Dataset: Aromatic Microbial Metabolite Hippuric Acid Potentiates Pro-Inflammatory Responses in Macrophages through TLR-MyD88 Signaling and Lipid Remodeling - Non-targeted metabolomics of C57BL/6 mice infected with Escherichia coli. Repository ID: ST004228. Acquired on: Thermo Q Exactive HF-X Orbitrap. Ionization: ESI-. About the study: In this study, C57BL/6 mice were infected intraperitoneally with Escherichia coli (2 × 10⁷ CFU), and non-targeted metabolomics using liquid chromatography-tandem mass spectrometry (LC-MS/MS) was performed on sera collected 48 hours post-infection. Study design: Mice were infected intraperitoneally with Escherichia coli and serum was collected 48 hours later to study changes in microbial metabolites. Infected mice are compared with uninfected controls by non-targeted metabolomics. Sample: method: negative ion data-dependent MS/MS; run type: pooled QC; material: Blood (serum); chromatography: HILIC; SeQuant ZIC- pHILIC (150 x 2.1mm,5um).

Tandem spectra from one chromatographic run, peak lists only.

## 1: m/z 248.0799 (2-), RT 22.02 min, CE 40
351.795 0.06
305.432 0.06
248.080 1.00
185.103 0.05
184.505 0.11
184.002 0.85
161.830 0.05
150.960 0.05
79.957 0.06
79.368 0.05
78.699 0.05
73.241 0.05
64.255 0.05
61.988 0.29

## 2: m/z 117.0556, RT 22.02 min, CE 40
99.926 1.00

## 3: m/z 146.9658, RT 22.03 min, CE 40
110.911 0.12
106.997 0.09
82.994 0.11
62.015 0.09
61.988 1.00

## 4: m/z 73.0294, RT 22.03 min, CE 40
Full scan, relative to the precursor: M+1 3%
73.029 1.00

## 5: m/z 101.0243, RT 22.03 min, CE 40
79.379 1.00
68.872 0.87
65.653 0.88

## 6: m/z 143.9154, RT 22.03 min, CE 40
131.056 0.46
118.131 0.51
99.926 1.00
86.047 0.40
69.908 0.44

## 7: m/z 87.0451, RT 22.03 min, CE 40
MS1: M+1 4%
71.582 0.88
67.040 0.83
62.688 1.00

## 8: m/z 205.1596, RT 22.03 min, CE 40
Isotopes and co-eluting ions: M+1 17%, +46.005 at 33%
205.160 1.00
56.995 0.05

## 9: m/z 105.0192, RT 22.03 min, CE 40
98.848 0.87
91.065 1.00
75.221 0.91
58.374 0.78
52.827 0.73

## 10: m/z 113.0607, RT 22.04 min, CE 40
109.516 0.03
70.710 0.03
68.996 1.00
65.889 0.03
52.428 0.03

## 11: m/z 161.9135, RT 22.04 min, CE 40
161.914 0.16
115.921 1.00

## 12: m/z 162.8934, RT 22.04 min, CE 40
162.893 1.00
147.081 0.02
147.030 0.01
145.890 0.07
135.044 0.01
133.066 0.08
122.968 0.05
116.921 0.19
89.043 0.02
61.988 0.06
56.995 0.05

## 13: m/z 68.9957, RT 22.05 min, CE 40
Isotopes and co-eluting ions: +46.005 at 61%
68.996 1.00
51.170 0.06
50.492 0.06

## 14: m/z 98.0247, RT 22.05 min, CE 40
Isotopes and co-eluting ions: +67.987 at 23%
98.025 1.00
87.896 0.08
77.695 0.08
73.459 0.08
65.841 0.08
64.316 0.07
58.867 0.08
58.203 0.08

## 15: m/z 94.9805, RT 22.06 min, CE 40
91.956 0.03
77.970 1.00
62.058 0.03

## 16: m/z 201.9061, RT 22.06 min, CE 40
116.928 1.00
99.926 0.04
61.988 0.03

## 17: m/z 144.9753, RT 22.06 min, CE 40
120.215 0.81
72.461 1.00

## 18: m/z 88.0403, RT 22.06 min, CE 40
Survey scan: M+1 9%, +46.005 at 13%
88.040 1.00
76.807 0.69
72.029 0.75
71.622 0.67

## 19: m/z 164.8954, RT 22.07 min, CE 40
164.895 0.49
149.009 1.00
147.893 0.04
121.029 0.14
91.022 0.03
74.991 0.07

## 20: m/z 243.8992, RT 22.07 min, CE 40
243.900 0.35
197.907 0.23
61.988 1.00

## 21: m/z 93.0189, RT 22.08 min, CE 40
76.988 0.47
74.991 0.71
73.011 0.32
65.040 1.00

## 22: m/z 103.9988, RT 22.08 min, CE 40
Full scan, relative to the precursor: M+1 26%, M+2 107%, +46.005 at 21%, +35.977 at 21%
83.935 0.79
83.246 0.66
73.527 0.64
60.009 1.00
57.476 0.68
57.426 0.72
51.063 0.65

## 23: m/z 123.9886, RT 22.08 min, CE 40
118.358 0.93
108.469 0.89
62.964 1.00
60.774 0.80
59.116 0.81

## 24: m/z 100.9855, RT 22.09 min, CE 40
72.751 0.72
66.685 0.83
52.541 1.00
51.580 0.81

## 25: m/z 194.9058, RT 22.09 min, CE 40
181.002 1.00
178.903 0.12
177.895 0.90
160.893 0.05
153.019 0.09
135.009 0.27
125.024 0.08
123.009 0.04
117.929 0.08
107.014 0.05
73.081 0.03

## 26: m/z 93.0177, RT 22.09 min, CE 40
76.988 0.35
74.991 0.69
73.011 0.31
65.040 1.00

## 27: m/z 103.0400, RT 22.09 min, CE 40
91.931 0.89
62.429 0.96
59.910 1.00

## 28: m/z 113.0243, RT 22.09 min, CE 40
96.294 0.03
79.466 0.03
75.812 0.03
73.873 0.03
68.996 1.00
66.433 0.04
62.726 0.04

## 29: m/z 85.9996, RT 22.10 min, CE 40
86.000 1.00
80.974 0.06

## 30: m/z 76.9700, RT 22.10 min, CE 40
76.970 1.00
61.964 0.01
59.985 0.01
59.967 0.02
57.034 0.01

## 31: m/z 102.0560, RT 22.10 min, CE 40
79.021 0.46
71.760 0.46
71.392 0.45
61.988 1.00
61.758 0.49

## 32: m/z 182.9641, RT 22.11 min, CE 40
153.007 1.00
137.011 0.36
123.009 0.70
112.986 0.78
109.017 0.29
106.919 0.29
95.014 0.25
90.924 0.66
68.996 0.45

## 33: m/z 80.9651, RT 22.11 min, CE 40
80.965 1.00
78.959 0.08

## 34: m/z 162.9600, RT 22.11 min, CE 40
162.959 0.06
147.082 0.15
147.031 0.09
145.891 0.37
135.045 0.10
133.066 0.34
122.967 0.24
118.993 0.09
116.921 1.00
89.043 0.12
61.988 0.29
60.993 0.05
56.996 0.35

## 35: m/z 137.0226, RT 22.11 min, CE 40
137.023 1.00
99.926 0.30
93.034 0.38
65.002 0.58
54.005 0.24
51.941 0.25
51.017 0.30

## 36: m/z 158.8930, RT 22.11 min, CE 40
158.893 1.00
151.006 0.03
141.890 0.08
115.076 0.05
113.097 0.05
97.066 0.06
95.049 0.03
78.959 0.04

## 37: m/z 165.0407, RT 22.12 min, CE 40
165.041 0.16
149.009 1.00
147.892 0.03
121.030 0.15
93.001 0.04
91.022 0.05
74.991 0.08

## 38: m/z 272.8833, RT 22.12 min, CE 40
272.883 0.35
254.872 0.03
116.929 1.00
61.988 0.19

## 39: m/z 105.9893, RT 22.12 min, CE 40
98.399 0.32
93.166 0.27
78.959 0.99
76.596 0.33
62.960 0.29
62.456 0.29
59.996 1.00

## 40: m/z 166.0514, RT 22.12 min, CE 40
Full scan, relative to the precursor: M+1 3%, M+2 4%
166.054 1.00
150.010 0.02
136.052 0.02
80.965 0.04
79.957 0.58

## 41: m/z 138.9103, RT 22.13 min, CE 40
138.911 0.58
115.921 1.00
109.025 0.44

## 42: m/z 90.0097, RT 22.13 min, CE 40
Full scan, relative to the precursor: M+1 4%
90.010 1.00
66.288 0.01

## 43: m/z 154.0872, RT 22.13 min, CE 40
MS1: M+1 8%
154.087 1.00
127.026 0.90
107.926 0.05
85.004 0.65
66.010 0.05
61.988 0.22

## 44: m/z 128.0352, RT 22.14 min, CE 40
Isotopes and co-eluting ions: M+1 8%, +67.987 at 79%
128.035 1.00
96.237 0.41
79.042 0.42
64.719 0.47

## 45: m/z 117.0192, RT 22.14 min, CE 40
99.926 1.00

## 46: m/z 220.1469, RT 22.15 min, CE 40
220.147 1.00
205.146 0.01
205.123 0.31
148.053 0.07
55.039 0.01
55.036 0.01

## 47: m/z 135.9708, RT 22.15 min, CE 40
135.971 0.90
109.942 1.00
108.872 0.23

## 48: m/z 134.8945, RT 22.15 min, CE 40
134.895 1.00
128.068 0.08
93.034 0.10
90.924 0.12
66.062 0.07

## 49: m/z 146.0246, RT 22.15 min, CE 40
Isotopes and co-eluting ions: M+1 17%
146.025 1.00
117.858 0.18
115.449 0.16
63.604 0.17
61.988 0.34

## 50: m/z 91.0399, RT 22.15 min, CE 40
74.991 1.00
59.967 0.06

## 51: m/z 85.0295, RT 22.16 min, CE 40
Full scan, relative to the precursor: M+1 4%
85.029 1.00
64.931 0.11

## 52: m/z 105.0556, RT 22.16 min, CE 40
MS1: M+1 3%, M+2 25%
61.471 0.60
59.014 1.00
54.660 0.59
53.919 0.53
52.140 0.67

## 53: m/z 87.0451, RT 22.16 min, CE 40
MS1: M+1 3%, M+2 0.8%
87.045 1.00
72.156 0.03

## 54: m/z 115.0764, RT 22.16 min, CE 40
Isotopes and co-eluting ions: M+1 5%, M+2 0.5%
99.926 1.00
58.330 0.08

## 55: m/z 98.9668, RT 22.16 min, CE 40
83.051 0.53
73.949 0.56
62.032 0.53
57.034 1.00
54.896 0.65

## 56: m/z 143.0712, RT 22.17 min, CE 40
134.431 0.75
132.256 0.79
116.154 0.92
105.759 1.00
75.210 0.78
67.309 0.84
52.989 0.90
51.521 0.78

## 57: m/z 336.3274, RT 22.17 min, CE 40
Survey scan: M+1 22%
336.327 1.00
318.890 0.13
274.880 0.20
228.910 0.10

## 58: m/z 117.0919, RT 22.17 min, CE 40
99.926 1.00

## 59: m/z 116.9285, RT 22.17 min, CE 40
104.022 0.05
100.926 1.00
86.046 0.04
67.081 0.05

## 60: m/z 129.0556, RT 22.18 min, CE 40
72.850 1.00
